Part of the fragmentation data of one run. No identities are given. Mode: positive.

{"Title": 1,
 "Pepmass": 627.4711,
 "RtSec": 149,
 "mass": [59.0626, 104.1083, 219.1728, 269.3049, 517.2840, 525.3762, 546.3536, 586.3834, 592.4769, 610.4794],
 "height": [63, 86, 50, 58, 100, 79, 50, 73, 53, 46]}

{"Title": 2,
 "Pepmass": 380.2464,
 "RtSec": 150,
 "mass": [102.1278, 149.0225, 170.9942, 185.0068, 251.0492, 264.2720, 321.2107, 322.2069, 339.1818, 363.3082],
 "height": [62, 3, 5, 5, 5, 3, 100, 6, 21, 6]}

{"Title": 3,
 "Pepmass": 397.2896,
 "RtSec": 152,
 "mass": [117.0700, 119.0852, 133.0693, 135.0780, 156.0937, 183.1033, 207.0984, 263.1275, 315.2295, 397.2923],
 "height": [1, 22, 2, 3, 1, 1, 3, 10, 2, 100]}

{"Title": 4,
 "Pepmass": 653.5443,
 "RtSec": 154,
 "mass": [525.1788, 581.2446, 637.3087, 653.5460],
 "height": [10, 38, 100, 14]}

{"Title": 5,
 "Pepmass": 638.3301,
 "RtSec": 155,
 "mass": [337.0235, 338.0259, 393.0862, 394.0909, 470.1201, 525.1760, 526.1819, 581.2408, 582.2460, 621.3096],
 "height": [7, 4, 6, 5, 4, 9, 27, 18, 100, 5]}

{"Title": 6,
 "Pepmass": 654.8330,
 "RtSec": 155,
 "mass": [337.0229, 393.0870, 469.1173, 525.1799, 526.1842, 581.2432, 582.2473, 637.3044, 638.3093],
 "height": [5, 6, 3, 16, 7, 54, 29, 100, 86]}

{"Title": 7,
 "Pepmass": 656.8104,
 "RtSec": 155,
 "mass": [527.1915, 581.2405, 582.2440, 583.2476, 584.2539, 637.3049, 639.3119, 640.3179, 654.3303, 656.8104],
 "height": [8, 22, 8, 36, 7, 62, 100, 21, 9, 25]}

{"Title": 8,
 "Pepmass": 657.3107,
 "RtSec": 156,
 "mass": [527.1904, 528.1904, 581.2405, 582.2415, 583.2535, 584.2534, 637.3035, 638.3090, 639.3119, 640.3156],
 "height": [3, 5, 5, 4, 9, 27, 15, 13, 5, 100]}

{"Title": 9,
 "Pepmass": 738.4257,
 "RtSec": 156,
 "mass": [102.0910, 102.1283, 393.0932, 525.1882, 581.2472, 637.3030, 738.4189],
 "height": [2, 16, 1, 1, 7, 21, 100]}

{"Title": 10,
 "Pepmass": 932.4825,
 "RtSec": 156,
 "mass": [581.2371, 637.3049, 654.3311, 932.4846],
 "height": [14, 100, 39, 11]}

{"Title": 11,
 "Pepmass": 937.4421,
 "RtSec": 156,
 "mass": [301.1409, 659.2865, 937.4434],
 "height": [35, 98, 100]}

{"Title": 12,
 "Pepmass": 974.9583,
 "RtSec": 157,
 "mass": [581.2427, 637.3071, 638.3077, 639.3121, 654.3310, 655.3353, 659.2863, 660.2922, 966.4529, 974.9604],
 "height": [14, 100, 22, 4, 22, 4, 78, 13, 5, 68]}

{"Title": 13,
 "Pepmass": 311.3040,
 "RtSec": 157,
 "mass": [57.0701, 100.1167, 119.0869, 151.0762, 186.2233, 221.1185, 229.2283, 277.1780, 294.2046, 311.3053],
 "height": [2, 2, 5, 2, 11, 1, 14, 2, 3, 100]}

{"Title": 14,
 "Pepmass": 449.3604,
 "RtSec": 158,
 "mass": [59.0626, 261.2538, 393.0755, 403.3580, 403.3803, 413.3417, 413.3529, 431.3447, 431.3638, 449.3577],
 "height": [25, 4, 5, 21, 3, 16, 15, 16, 19, 100]}

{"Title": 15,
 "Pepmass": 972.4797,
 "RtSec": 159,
 "mass": [581.2429, 637.3054, 638.3118, 654.3335, 655.3358, 972.4815],
 "height": [16, 100, 21, 41, 6, 29]}

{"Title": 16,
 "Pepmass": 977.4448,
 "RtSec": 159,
 "mass": [659.2855, 660.2919, 977.4385],
 "height": [100, 14, 82]}

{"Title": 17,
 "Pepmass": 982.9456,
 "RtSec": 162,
 "mass": [581.2457, 637.3089, 638.3091, 638.3572, 654.3264, 659.2834, 675.2637, 676.2817, 923.2215, 982.9453],
 "height": [17, 100, 7, 10, 16, 16, 84, 16, 8, 70]}

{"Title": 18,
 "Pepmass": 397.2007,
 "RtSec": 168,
 "mass": [119.0254, 119.0863, 133.0632, 135.0799, 173.0930, 245.2244, 263.1277, 281.2412, 281.2542, 397.2032],
 "height": [5, 40, 15, 5, 9, 5, 42, 8, 10, 100]}

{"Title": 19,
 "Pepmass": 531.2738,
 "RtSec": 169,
 "mass": [119.0853, 133.0634, 235.1459, 243.1042, 263.1269, 307.1154, 397.2003, 411.1802, 531.2734],
 "height": [40, 8, 2, 2, 8, 4, 11, 5, 100]}

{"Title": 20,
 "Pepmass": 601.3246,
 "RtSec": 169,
 "mass": [59.0619, 71.0620, 199.0239, 321.2706, 323.2901, 415.2699, 541.3577, 583.4620, 583.4837, 601.3168],
 "height": [9, 51, 7, 9, 16, 7, 53, 27, 33, 100]}

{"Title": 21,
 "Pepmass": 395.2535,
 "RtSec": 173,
 "mass": [261.0428, 335.2154, 335.2309, 377.3391, 378.3254, 395.2585],
 "height": [5, 1, 6, 1, 2, 100]}

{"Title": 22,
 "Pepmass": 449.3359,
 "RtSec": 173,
 "mass": [59.0637, 134.0635, 161.1294, 403.3571, 431.3504],
 "height": [100, 6, 6, 5, 14]}

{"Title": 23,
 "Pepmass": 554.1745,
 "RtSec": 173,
 "mass": [207.0317, 223.0638, 266.9969, 281.0507, 297.0835, 355.0698, 371.1012, 519.1363, 537.1467, 554.1759],
 "height": [9, 25, 19, 22, 6, 67, 100, 5, 11, 32]}

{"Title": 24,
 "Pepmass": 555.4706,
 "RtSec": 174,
 "mass": [223.0631, 224.0643, 266.9994, 267.9990, 281.0486, 282.0513, 355.0716, 356.0694, 371.0974, 372.1017],
 "height": [19, 15, 13, 15, 15, 18, 30, 70, 48, 100]}

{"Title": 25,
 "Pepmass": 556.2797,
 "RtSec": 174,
 "mass": [159.0799, 223.0641, 355.0702, 357.0693, 371.1021, 372.1040, 373.0995, 539.1503, 539.2567, 556.2802],
 "height": [14, 12, 15, 43, 22, 15, 68, 10, 100, 12]}

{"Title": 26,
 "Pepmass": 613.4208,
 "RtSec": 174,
 "mass": [279.2327, 280.2336, 297.2421, 315.2534, 335.1261, 406.3768, 560.4760, 578.4879, 596.4992, 613.4277],
 "height": [11, 8, 6, 6, 9, 7, 15, 46, 42, 100]}

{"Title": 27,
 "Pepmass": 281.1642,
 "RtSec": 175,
 "mass": [121.0278, 122.0294, 149.0231, 150.0262, 151.0273, 205.0867, 206.0874, 207.0911, 263.2356, 281.1653],
 "height": [4, 5, 59, 80, 100, 4, 7, 13, 7, 23]}

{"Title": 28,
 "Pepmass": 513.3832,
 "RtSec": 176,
 "mass": [89.0626, 133.0836, 177.1142, 199.1198, 392.7482, 457.1566, 478.4350, 496.3402, 504.8786, 513.3798],
 "height": [5, 10, 6, 8, 5, 5, 7, 6, 33, 100]}

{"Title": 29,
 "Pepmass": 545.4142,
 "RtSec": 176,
 "mass": [183.0418, 229.0032, 379.1062, 435.1675, 545.4158],
 "height": [10, 27, 9, 100, 42]}

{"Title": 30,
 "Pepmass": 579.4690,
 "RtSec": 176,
 "mass": [301.1401, 543.4747, 561.4843],
 "height": [100, 3, 7]}

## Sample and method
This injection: run type: pooled QC; method: reversed-phase LC-MS QTOF positive mode
Study: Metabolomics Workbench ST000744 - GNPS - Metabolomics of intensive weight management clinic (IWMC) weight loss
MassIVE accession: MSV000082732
